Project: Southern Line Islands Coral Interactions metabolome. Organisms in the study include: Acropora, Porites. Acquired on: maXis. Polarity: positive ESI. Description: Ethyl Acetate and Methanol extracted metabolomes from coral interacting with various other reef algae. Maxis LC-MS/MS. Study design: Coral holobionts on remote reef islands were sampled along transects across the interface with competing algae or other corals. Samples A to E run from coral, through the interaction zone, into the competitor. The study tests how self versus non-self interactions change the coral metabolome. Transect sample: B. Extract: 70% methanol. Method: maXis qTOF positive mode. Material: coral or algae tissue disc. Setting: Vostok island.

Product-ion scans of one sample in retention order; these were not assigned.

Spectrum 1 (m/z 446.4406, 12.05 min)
47.0267 61
94.9109 68
107.9678 58
128.0482 65
132.9889 80
135.0118 68
140.0815 56
158.9641 100
191.1028 55
193.1111 66
211.0963 90
215.1261 68
223.1009 66
231.1378 62
236.1313 58
259.0974 58
267.1164 55
272.1558 59
291.2303 68
293.1764 100
309.2440 63
320.6986 55
331.1978 55
353.9118 56
358.2308 56
385.2687 63
386.2708 66
387.2401 55
389.2193 68
405.3577 58
419.2798 56
430.4835 65
431.3025 55
443.3062 56
443.3507 96
444.3373 62

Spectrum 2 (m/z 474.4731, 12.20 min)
123.0594 49
124.0837 50
133.0621 53
172.1166 95
193.0830 100
234.1135 58
241.0341 48
249.1091 54
251.1212 51
269.0123 54
269.1396 54
275.1480 59
304.2343 59
305.1271 58
323.2657 50
325.2224 49
335.1787 55
340.2591 55
343.9735 50
347.2925 55
363.2083 61
377.2662 76
380.2060 61
387.3333 61
403.3117 58
407.2182 56
413.2997 70
415.1242 56
415.2465 50
415.2905 50
417.2559 50
471.2967 50
471.3335 78
471.3836 49
472.2353 55
472.4559 51

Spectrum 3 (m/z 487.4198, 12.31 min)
132.9888 53
161.1352 49
163.0661 49
202.1250 54
205.1213 54
211.0902 60
216.9269 65
237.1138 57
249.1132 49
261.1064 49
277.1393 57
277.1725 53
285.0644 53
285.2996 53
296.2957 89
309.2821 60
333.1744 55
349.1685 58
402.2377 59
417.3010 49
421.2323 80
429.2616 94
429.3103 57
456.2495 51
459.3241 53
484.2966 64
484.7917 69
485.2471 92
485.3074 80
485.3700 88
485.3981 100
485.4361 52
485.7955 64

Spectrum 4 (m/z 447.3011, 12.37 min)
106.9485 24
107.9646 29
139.0703 30
152.0703 23
155.1115 23
172.9822 22
180.0901 22
188.9846 42
197.0919 24
235.1286 24
236.1251 29
243.0596 23
256.9999 22
259.1422 26
277.1694 22
315.1836 24
317.2222 23
333.1601 25
343.2326 26
345.2155 24
351.1725 27
360.2357 26
373.3110 23
377.2398 34
377.2901 26
378.2262 27
385.3194 26
387.3243 25
390.2263 24
415.7173 30
431.2229 23
435.8435 29
445.2426 100
445.2783 80
445.3252 86
445.3639 59

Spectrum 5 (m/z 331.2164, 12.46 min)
95.0445 66
119.0811 84
151.8688 64
159.1152 64
162.1244 64
193.0830 54
203.1006 96
215.0585 62
217.1798 56
218.1253 96
218.1693 98
220.9444 84
236.1032 66
237.1105 68
240.2715 54
249.1695 78
250.1633 84
252.1377 64
254.1549 98
255.1554 64
255.2698 48
263.1265 56
275.1579 42
285.1480 60
289.2156 78
315.2007 100
316.1519 58
328.8144 78
329.1212 58
329.1862 68

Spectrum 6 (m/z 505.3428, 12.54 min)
106.1409 42
109.0268 41
122.9379 48
123.0445 38
125.9775 35
136.0517 40
153.0655 44
165.0576 40
216.9128 39
253.2323 37
256.2606 59
277.1057 38
284.2896 98
303.2039 35
307.1502 67
308.3373 43
369.7385 38
371.1618 56
371.2134 35
377.1577 40
423.3229 44
442.3568 45
445.3758 35
448.3517 35
467.5324 39
468.2729 36
470.2777 39
473.4121 37
487.4765 42
493.8646 42
503.2914 100
503.3134 93
503.3568 80
503.3851 87
503.4983 40
503.5628 39

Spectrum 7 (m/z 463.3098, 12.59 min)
122.0993 13
123.1174 11
123.9403 11
125.0240 14
128.9556 10
158.9654 10
165.0501 11
165.0885 10
181.0883 10
193.0895 11
195.0609 10
213.1173 10
244.1042 11
244.1881 14
261.1363 11
263.1678 11
277.1968 11
291.1588 17
293.1637 13
301.0643 10
303.2369 10
321.1488 12
349.1588 18
358.8047 11
359.2497 10
375.2529 13
393.0911 12
393.1740 12
401.3036 12
402.3215 11
403.3139 17
443.4023 16
444.3569 10
461.2739 33
461.3328 15
463.3037 100

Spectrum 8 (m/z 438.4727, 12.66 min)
71.0435 71
109.0687 92
123.0442 62
125.0992 81
164.1483 65
167.0629 67
175.9503 70
181.0854 65
193.0198 70
203.1793 60
210.1172 73
214.1086 65
221.1448 64
242.9232 60
249.1136 62
265.1326 59
273.1451 75
292.1924 60
301.1774 75
301.7337 79
306.2065 81
307.1860 59
312.1523 59
323.2199 67
362.3108 65
367.1456 70
371.1690 65
373.1305 60
376.2935 83
405.2375 65
405.3744 71
435.2104 100
435.2802 71
436.2426 75
436.3140 62
436.3664 67

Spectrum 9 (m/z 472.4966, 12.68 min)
123.1192 10
132.9843 11
172.1173 48
187.0687 10
189.0885 12
193.0888 12
224.1783 12
225.1448 11
233.1047 11
233.2316 13
234.1139 9
249.0034 9
249.0662 10
258.2777 12
263.1528 10
265.1389 12
285.1653 10
291.2369 11
292.1581 9
315.1941 10
317.1476 10
319.1801 9
327.2577 10
331.1976 9
334.2071 10
403.3484 10
407.0623 11
407.3434 12
415.2377 12
415.2790 16
417.3582 16
430.9046 10
455.3192 9
457.3302 10
469.3542 10
472.4897 100

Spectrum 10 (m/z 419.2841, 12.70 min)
74.9679 34
124.0881 44
127.0476 41
129.0679 37
135.1109 33
153.0489 37
155.0678 35
161.0137 41
173.0499 41
176.0739 41
179.1028 33
193.0857 44
213.0957 36
224.0914 33
234.0830 33
237.1196 33
251.1328 46
293.1331 40
303.1382 52
305.1340 43
307.1642 50
331.2513 41
349.2100 36
353.1662 39
358.2450 50
361.1515 34
361.2650 62
377.1540 37
401.3200 42
403.4755 44
414.7754 38
417.1399 37
417.2576 69
417.2725 50
417.2906 100
417.3704 45

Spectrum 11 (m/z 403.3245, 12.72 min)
99.0836 53
103.9583 43
115.0600 57
132.9864 48
135.0092 63
173.0867 59
197.1140 55
209.0765 47
221.1191 47
231.1085 55
233.1523 44
245.2642 57
255.1141 43
264.1866 57
277.1358 51
277.1789 59
283.2524 63
285.1817 53
308.2292 53
314.1628 59
315.1760 49
331.2099 53
333.1959 55
335.1424 49
337.8587 52
343.1730 51
347.2464 80
349.1496 47
361.1441 48
367.2173 52
376.3275 61
383.1808 57
387.2629 48
401.2090 48
401.2700 79
401.3020 100

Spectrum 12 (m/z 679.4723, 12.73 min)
53.0177 40
121.8898 36
123.1212 36
135.0415 39
137.0519 59
140.1519 34
155.1410 34
166.1634 37
177.1055 34
203.0228 40
226.9520 82
241.0774 37
241.2381 46
242.9302 36
243.9537 36
270.9778 100
279.7129 38
297.0976 38
346.6957 35
367.1449 34
376.3120 34
446.3654 34
509.2738 38
551.3295 58
573.4664 34
605.3643 36
607.3859 65
608.3996 38
618.4057 34
663.4425 47
664.4763 43
676.9337 37
677.2963 35
677.4228 58
677.5242 35
677.5708 36

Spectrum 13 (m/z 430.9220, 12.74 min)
109.0644 13
139.0326 11
156.9885 11
158.9634 100
165.0917 13
178.1242 15
178.9512 14
180.9563 12
201.1302 16
205.0842 13
205.1184 16
207.1006 15
226.9538 44
230.1112 14
236.1004 12
257.0795 12
259.1679 13
295.1901 12
311.2910 11
317.1828 14
331.1937 16
345.1804 13
356.2704 14
363.2352 13
363.2997 11
365.1875 12
371.1620 12
371.2945 22
375.2490 11
387.2514 12
393.2196 13
415.2776 17
429.0842 15
429.1816 14
429.3032 21
429.3539 12

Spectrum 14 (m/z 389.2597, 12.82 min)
119.0847 69
121.0256 54
132.9863 54
136.1145 74
148.8815 54
161.0138 53
172.1165 63
183.8376 69
191.0639 51
193.0779 72
207.0353 56
207.1327 53
226.1819 71
233.1066 75
248.1589 56
249.1098 74
252.1946 53
261.1190 93
263.1717 57
276.1327 54
288.1504 72
299.1938 51
303.2076 57
313.2039 81
319.2240 68
321.1649 53
327.2175 50
329.1573 68
331.1869 68
333.1667 69
333.2794 54
336.8094 51
341.1885 57
368.8361 50
386.9769 50
387.2338 100

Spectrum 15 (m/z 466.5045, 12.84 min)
112.1224 4
123.0419 7
139.0163 5
152.1439 4
164.0717 4
165.0495 4
176.0849 4
177.0826 4
205.0502 4
209.0912 4
226.2482 4
227.0902 5
234.1566 4
242.2460 11
242.3062 5
243.2510 6
253.1569 5
253.2202 5
255.2894 5
256.7383 4
292.1588 4
303.1180 4
305.1346 5
314.3467 4
346.9965 4
353.2006 4
381.1193 4
393.1862 4
402.2699 4
415.3561 4
450.5101 7
452.8382 4
453.4992 5
463.3056 8
464.3033 8
466.4988 100

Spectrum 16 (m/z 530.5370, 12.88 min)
125.0970 49
139.0751 48
149.0981 65
153.0512 62
165.1238 48
172.1143 64
189.0504 49
191.0451 71
195.1354 48
231.1301 52
246.1101 51
265.1877 56
269.1435 52
291.1513 80
293.1287 49
320.2141 58
335.1467 55
362.9323 54
377.2671 84
424.8653 59
431.2686 60
436.6543 65
443.4388 53
457.3221 54
463.2874 59
470.4044 64
485.4114 60
487.3769 64
488.4785 68
498.4724 56
499.7885 52
512.3888 51
526.6089 52
528.3695 91
528.4569 62
528.5430 100

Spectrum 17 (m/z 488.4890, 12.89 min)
110.8531 39
135.0488 45
137.0557 43
149.0227 44
198.9938 38
216.9157 41
219.2206 44
226.9854 43
245.0808 37
247.1319 48
251.0871 38
258.1436 42
268.1616 46
285.0714 41
314.0682 41
317.2202 46
349.2731 40
361.2735 37
375.6529 47
388.2396 40
389.2324 43
403.3287 45
421.2523 41
426.3147 40
428.2854 51
429.2498 40
429.3010 41
433.3583 48
434.7516 50
451.3658 39
462.5080 41
471.2745 40
485.3571 100
485.7657 55
486.3910 74
486.6609 39

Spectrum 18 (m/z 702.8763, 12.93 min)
135.0027 8
151.0733 9
158.9664 16
191.8026 7
195.1079 7
226.9529 100
227.9524 10
265.1459 7
294.9425 12
315.1806 8
338.2368 8
346.1931 10
349.2959 7
353.1976 7
362.9240 35
430.9104 11
431.2981 8
431.9183 7
433.3092 7
445.3610 11
447.8973 7
482.5344 8
493.2610 7
498.8997 10
501.4190 8
517.0620 8
524.5700 9
562.3556 8
607.9056 7
609.1724 7
641.6115 7
680.8358 8
699.4050 12
699.4499 7
699.5680 20
699.6147 8

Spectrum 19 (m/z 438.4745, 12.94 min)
109.0980 15
116.0532 22
123.1481 18
125.1351 21
137.0967 19
138.1333 15
140.1429 17
165.1266 19
186.1284 17
186.1850 100
187.1862 19
188.1896 16
200.1989 17
201.1957 17
207.0590 22
207.0934 21
214.2171 24
233.0771 17
243.2463 17
244.2468 19
245.0687 19
251.1236 16
252.2715 16
257.2015 15
260.1625 20
262.1631 18
265.1071 17
270.2846 20
309.1185 19
309.1745 18
310.1656 16
337.2565 18
371.2073 18
372.1743 21
395.1966 19
418.2215 16

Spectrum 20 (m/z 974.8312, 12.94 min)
156.8767 14
158.9663 21
172.9852 13
226.9535 56
241.1617 12
242.9244 13
267.1200 13
307.2352 13
315.2186 17
316.0399 15
362.9310 25
364.9224 12
417.2127 13
430.9117 35
431.9679 13
435.4247 15
438.4701 33
447.4467 20
466.4963 100
467.5057 33
468.5128 15
493.2831 13
498.9055 18
503.4087 13
508.5464 73
509.5474 32
511.5798 13
522.5939 18
566.8864 23
634.8742 25
644.4732 13
689.6301 14
702.8679 27
703.8651 14
829.8079 12
955.5525 13

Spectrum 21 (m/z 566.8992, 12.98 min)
81.0437 8
91.0021 8
107.0823 8
126.9110 11
158.9650 54
179.1031 8
197.1141 7
212.1296 9
215.1201 8
226.9510 100
233.1707 8
245.0712 8
254.2850 12
282.3140 52
283.3050 9
283.3248 12
295.1525 9
299.1701 7
335.1754 7
339.1406 9
339.3862 8
363.0039 8
377.2782 8
380.1754 8
464.5109 11
478.5303 12
506.5561 8
510.7395 8
520.5901 10
521.5879 8
563.3770 21
563.6245 7
564.1727 8
564.3810 21
565.3212 12
565.3817 13

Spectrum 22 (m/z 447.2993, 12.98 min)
107.9635 9
109.0998 7
124.0972 9
165.0903 9
175.0344 14
176.9335 8
181.0732 8
185.1165 8
188.9828 10
195.0935 9
195.1379 7
219.0966 7
235.0954 9
242.0056 8
249.1810 9
263.1268 7
283.1488 8
290.1780 8
291.1537 8
291.2029 8
303.1698 8
345.2670 7
365.1914 8
377.2318 8
377.2589 10
381.2511 8
387.2135 8
389.2083 14
391.2055 8
429.2616 8
444.3037 10
445.2450 10
445.2774 23
445.3223 12
445.3573 21
447.2933 100

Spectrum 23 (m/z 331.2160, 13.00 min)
111.0396 20
122.1010 84
127.0367 53
151.1219 71
160.1288 90
167.1040 43
198.0767 47
207.1388 45
215.0589 59
231.1391 76
259.1485 51
289.0639 53
314.1753 78
329.1969 100

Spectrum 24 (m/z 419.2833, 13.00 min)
108.0608 54
109.1019 56
164.0818 53
180.0741 73
193.0928 65
235.0880 46
251.0901 53
271.1421 50
277.1925 50
281.1565 55
282.0848 49
285.0645 50
289.2128 49
292.3147 51
293.1345 53
294.1380 49
307.1649 56
309.1319 56
309.1878 46
317.1618 64
324.1507 51
329.1976 46
329.2446 62
331.1578 56
333.1946 72
347.1485 53
350.1922 63
360.2299 100
361.2025 47
361.2657 49
373.2364 55
377.2089 63
401.3084 69
416.3261 56
417.2615 87
417.3006 90

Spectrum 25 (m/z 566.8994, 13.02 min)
81.9419 6
147.9794 6
158.9632 46
169.0569 6
190.1461 6
191.1079 7
226.2477 6
226.9511 100
227.9610 14
229.0103 7
235.1327 6
235.1561 8
254.2862 11
255.1839 6
256.2725 7
263.1426 8
268.2944 9
275.1414 7
281.8839 6
282.3136 19
283.3171 14
284.2867 8
285.2986 6
295.1267 6
333.2030 6
464.5154 9
478.5379 6
510.5603 9
530.5181 11
542.8767 7
563.3707 10
564.3704 14
565.2598 7
565.3428 6
565.3815 10
565.3892 6

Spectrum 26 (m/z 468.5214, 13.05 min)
123.1147 22
127.1510 30
139.1383 26
171.1208 31
179.1084 22
205.1498 23
219.1792 27
237.1077 23
240.2644 33
240.9139 34
244.2604 37
245.2644 30
254.2834 44
268.0766 22
272.2923 27
281.1564 23
296.3300 26
313.1726 23
315.1587 27
343.2250 26
369.1539 24
380.4510 25
386.2534 22
387.2672 36
393.3737 24
395.1758 29
401.2206 35
403.3203 23
406.3236 26
423.1600 24
429.2699 24
450.5023 48
451.3230 24
465.4871 26
466.3678 22
466.5312 100

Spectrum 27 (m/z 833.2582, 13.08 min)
149.0471 16
158.9626 23
189.0943 18
207.0313 19
218.9233 34
221.0804 39
222.0877 20
226.9539 37
239.0985 24
273.1420 23
281.0526 39
299.0625 28
300.0626 22
301.0576 21
341.0268 17
354.8979 21
355.0684 100
356.0723 32
357.0642 48
359.0308 16
362.9293 24
415.0345 22
420.8805 28
422.8880 16
429.0870 20
430.0894 19
430.9196 40
498.8924 48
503.1082 27
504.0994 18
522.5911 24
523.6011 20
578.1246 31
692.8568 18
701.6561 16
831.6183 17

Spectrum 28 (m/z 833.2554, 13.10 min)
175.1278 19
216.9314 21
221.0842 19
226.9516 65
282.0588 19
296.9923 21
297.0781 23
299.0693 29
355.0714 100
356.0667 33
362.9300 33
371.2227 19
407.2157 17
421.8886 17
422.8826 18
429.0900 37
430.0818 16
430.9204 34
440.1095 28
446.8785 17
498.8954 38
500.8977 18
505.1035 33
506.3244 16
522.5905 32
557.8760 18
564.0713 17
566.8940 33
577.1141 19
634.8832 17
690.4300 16
694.8415 32
829.6214 22
831.4509 18
831.6034 16
833.2484 19

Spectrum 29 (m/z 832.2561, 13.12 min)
134.0148 14
165.0933 14
201.2182 21
216.9252 22
221.0851 44
225.0414 16
226.9507 72
239.0976 32
240.0983 26
241.0875 27
281.0484 35
282.0570 36
295.1102 21
299.0583 26
352.9011 24
355.0698 100
356.0737 35
357.0692 19
358.0671 26
362.9264 32
415.0357 38
416.0397 16
425.1900 19
429.0930 16
430.0923 17
430.9156 29
490.8827 25
499.3665 15
503.1208 24
522.6078 17
556.8575 15
577.1266 15
577.1550 19
692.8401 20
760.5844 27
828.7762 16

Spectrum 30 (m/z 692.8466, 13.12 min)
154.1688 15
158.9664 24
165.1624 18
189.0917 17
216.9247 81
218.9175 16
226.9504 100
227.0606 21
228.1175 23
228.9570 18
230.9247 17
256.9493 17
269.9543 15
299.0263 15
329.2432 18
349.1806 17
352.8979 37
362.9221 21
367.1919 18
377.1439 16
410.1328 16
417.2940 15
420.2142 16
420.8895 37
430.9178 27
439.2456 16
439.2790 16
471.1650 21
473.3535 19
497.2651 15
537.0330 15
567.3981 16
623.5063 15
663.4829 20
677.4384 17
689.5106 16
